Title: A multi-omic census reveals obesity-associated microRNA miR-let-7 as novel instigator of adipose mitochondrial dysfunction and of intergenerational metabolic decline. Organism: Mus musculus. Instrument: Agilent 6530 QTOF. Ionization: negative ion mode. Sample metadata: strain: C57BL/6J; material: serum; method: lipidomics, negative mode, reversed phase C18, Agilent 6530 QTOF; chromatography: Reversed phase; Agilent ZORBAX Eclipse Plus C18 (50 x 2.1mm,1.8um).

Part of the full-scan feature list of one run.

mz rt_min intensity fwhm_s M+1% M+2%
611.005 11.84 1.6e3 17 - -
465.014 11.84 1.5e3 65 - -
238.999 11.84 1.3e3 4 - -
676.981 11.84 1.1e3 7 - -
553.034 11.85 1.6e3 7 - -
174.000 11.85 1.4e3 4 - -
375.177 11.85 1.4e3 16 - -
130.944 11.86 1.2e3 14 - -
225.992 11.87 1.4e3 4 - -
693.007 11.87 1.3e3 6 - -
155.002 11.87 2.9e3 13 - -
777.011 11.87 1.7e3 72 - -
219.006 11.87 1.3e3 11 - -
865.022 11.88 1.4e3 88 - -
745.021 11.88 1.3e3 9 - -
241.095 11.88 1.2e3 4 - -
160.055 11.88 1.1e3 5 - -
181.066 11.89 1.4e3 8 - -
888.997 11.89 1.1e3 17 - -
197.960 11.89 1.1e3 3 - -
921.024 11.89 1.1e3 30 - -
288.008 11.90 2.9e3 16 - -
447.027 11.90 2.9e3 12 - -
438.967 11.90 2.2e3 169 - -
440.997 11.90 2.0e3 75 - -
859.013 11.90 1.2e3 7 - -
401.128 11.90 1.1e3 4 - -
203.101 11.91 1.1e3 19 - -
454.116 11.91 1.1e3 48 - -
531.013 11.92 1.4e3 5 - -
202.030 11.92 1.3e3 19 - -
353.209 11.92 1.1e3 4 - -
276.993 11.92 2.2e3 15 - -
581.030 11.92 1.6e3 3 - -
1062.008 11.92 1.1e3 80 - -
276.991 11.93 2.6e3 9 - -
374.997 11.93 2.0e3 5 - -
302.999 11.93 1.5e3 42 - -
657.015 11.93 1.1e3 57 - -
198.977 11.94 1.8e3 4 - -
363.141 11.94 1.1e3 4 - -
983.003 11.95 2.4e3 121 - -
1079.982 11.95 1.9e3 106 - -
1340.985 11.95 1.4e3 43 - -
547.015 11.95 1.2e3 44 - -
827.008 11.95 1.1e3 37 - -
202.034 11.96 1.2e3 7 - -
711.014 11.96 1.1e3 22 - -
1018.990 11.96 1.1e3 22 - -
469.202 11.96 2.1e3 30 - -
531.006 11.96 1.9e3 21 - -
482.150 11.96 1.7e3 25 - -
449.010 11.96 1.7e3 5 - -
464.133 11.96 1.2e3 16 - -
799.030 11.96 1.1e3 10 - -
472.006 11.97 1.7e3 73 - -
220.999 11.97 1.6e3 20 - -
325.183 11.97 1.3e3 40 - -
100.999 11.98 2.4e3 26 - -
949.006 11.98 1.4e3 40 - -
777.015 11.99 1.4e3 10 - -
192.959 11.99 1.4e3 8 - -
693.014 11.99 1.3e3 13 - -
359.184 11.99 1.1e3 19 - -
827.016 11.99 1.1e3 3 - -
240.978 12.00 2.0e3 17 - -
179.056 12.00 1.5e3 7 - -
227.199 12.01 1.2e3 6 - -
154.999 12.01 3.0e3 6 - -
341.107 12.01 2.1e3 25 - -
203.030 12.01 1.9e3 87 - -
174.002 12.01 1.8e3 38 - -
155.025 12.01 1.7e3 5 - -
529.013 12.02 1.9e3 16 - -
139.005 12.03 1.2e3 28 - -
483.135 12.03 1.2e3 9 - -
806.995 12.04 1.7e3 175 - -
611.008 12.04 1.6e3 8 - -
421.154 12.04 1.4e3 19 - -
241.094 12.04 1.2e3 8 - -
297.082 12.06 1.3e3 33 - -
859.014 12.06 1.2e3 14 - -
636.011 12.06 1.2e3 83 - -
447.022 12.07 2.8e3 14 - -
225.019 12.07 2.0e3 11 - -
449.012 12.07 1.6e3 4 - -
219.004 12.07 1.2e3 6 - -
1032.987 12.07 1.2e3 21 - -
170.009 12.07 1.1e3 10 - -
1018.998 12.08 1.4e3 43 - -
156.028 12.08 1.2e3 14 - -
212.098 12.08 1.1e3 16 - -
138.021 12.08 1.1e3 19 - -
217.121 12.09 2.2e3 15 - -
142.114 12.09 1.3e3 7 - -
195.083 12.09 1.2e3 5 - -
947.012 12.09 1.1e3 8 - -
978.993 12.10 1.3e3 36 - -
202.070 12.10 1.2e3 5 - -
155.005 12.11 3.0e3 3 - -
775.009 12.11 1.2e3 13 - -
170.005 12.11 1.1e3 12 - -
373.201 12.11 1.1e3 3 - -
225.995 12.11 1.7e3 24 - -
146.972 12.11 1.3e3 5 - -
547.022 12.11 1.1e3 5 - -
367.017 12.11 1.1e3 4 - -
520.908 12.12 1.7e3 6 - -
253.033 12.13 2.0e3 4 - -
895.011 12.13 1.3e3 23 - -
568.993 12.13 1.1e3 31 - -
449.009 12.14 1.6e3 4 - -
382.131 12.14 1.3e3 34 - -
745.012 12.14 1.2e3 14 - -
644.974 12.14 1.1e3 13 - -
154.999 12.15 2.9e3 3 - -
520.965 12.16 2.3e3 25 - -
469.200 12.16 2.2e3 10 - -
718.024 12.16 1.3e3 4 - -
403.116 12.16 1.1e3 2 - -
181.067 12.16 1.2e3 9 - -
383.013 12.16 1.2e3 39 - -
486.991 12.16 1.1e3 26 - -
240.978 12.17 2.1e3 30 - -
448.029 12.17 1.1e3 5 - -
340.123 12.18 1.4e3 27 - -
464.135 12.18 1.3e3 13 - -
150.999 12.18 1.2e3 36 - -
793.006 12.18 1.2e3 27 - -
179.058 12.20 1.7e3 12 - -
271.084 12.20 1.6e3 21 - -
702.026 12.20 1.2e3 73 - -
489.287 12.21 1.2e3 31 - -
423.122 12.21 1.4e3 6 - -
373.200 12.21 1.1e3 6 - -
551.216 12.22 1.9e3 11 - -
605.005 12.22 1.5e3 11 - -
848.984 12.22 1.5e3 119 - -
226.980 12.23 1.4e3 21 - -
1094.982 12.23 1.2e3 83 - -
102.934 12.23 1.1e3 11 - -
209.004 12.24 1.8e3 48 - -
554.009 12.24 1.8e3 34 - -
403.116 12.24 1.2e3 8 - -
821.011 12.24 1.1e3 34 - -
353.205 12.25 1.3e3 12 - -
447.017 12.25 3.0e3 7 - -
587.001 12.25 2.6e3 244 - -
356.965 12.25 1.7e3 37 - -
650.994 12.25 1.2e3 70 - -
422.996 12.25 1.2e3 14 - -
396.982 12.26 1.2e3 4 - -
895.004 12.26 1.2e3 7 - -
374.995 12.27 1.9e3 70 - -
949.009 12.27 1.6e3 34 - -
478.989 12.27 1.5e3 32 - -
717.038 12.27 1.4e3 6 - -
203.102 12.27 1.2e3 22 - -
538.023 12.27 1.1e3 40 - -
441.001 12.28 1.7e3 5 - -
203.099 12.28 1.1e3 13 - -
225.022 12.29 2.3e3 3 - -
179.059 12.29 1.7e3 32 - -
301.007 12.29 1.3e3 13 - -
303.001 12.29 1.2e3 21 - -
449.010 12.30 1.6e3 9 - -
896.992 12.30 1.3e3 25 - -
594.974 12.30 1.1e3 10 - -
212.097 12.30 1.1e3 11 - -
102.932 12.30 1.1e3 3 - -
724.996 12.30 1.7e3 184 - -
219.007 12.30 1.3e3 14 - -
139.007 12.30 1.3e3 18 - -
337.228 12.30 1.2e3 16 - -
482.150 12.31 1.2e3 55 - -
297.243 12.31 1.1e3 10 - -
276.991 12.32 2.7e3 37 - -
469.200 12.32 2.3e3 10 - -
423.129 12.32 1.4e3 12 - -
1079.007 12.33 1.1e3 75 - -
197.962 12.34 1.5e3 54 - -
531.008 12.34 1.5e3 3 - -
464.130 12.34 1.2e3 3 - -
693.005 12.35 1.8e3 14 - -
341.105 12.35 1.7e3 3 - -
447.027 12.35 2.9e3 11 - -
687.002 12.35 1.7e3 55 - -
403.121 12.35 1.1e3 7 - -
221.001 12.37 1.5e3 10 - -
875.007 12.37 1.2e3 16 - -
486.989 12.37 1.1e3 4 - -
745.025 12.38 1.5e3 33 - -
421.156 12.40 1.2e3 12 - -
489.293 12.40 1.1e3 4 - -
239.000 12.41 1.3e3 9 - -
650.991 12.41 1.2e3 12 - -
529.014 12.42 1.9e3 2 - -
227.200 12.43 1.2e3 17 - -
520.907 12.44 1.9e3 13 - -
656.887 12.44 1.8e3 9 - -
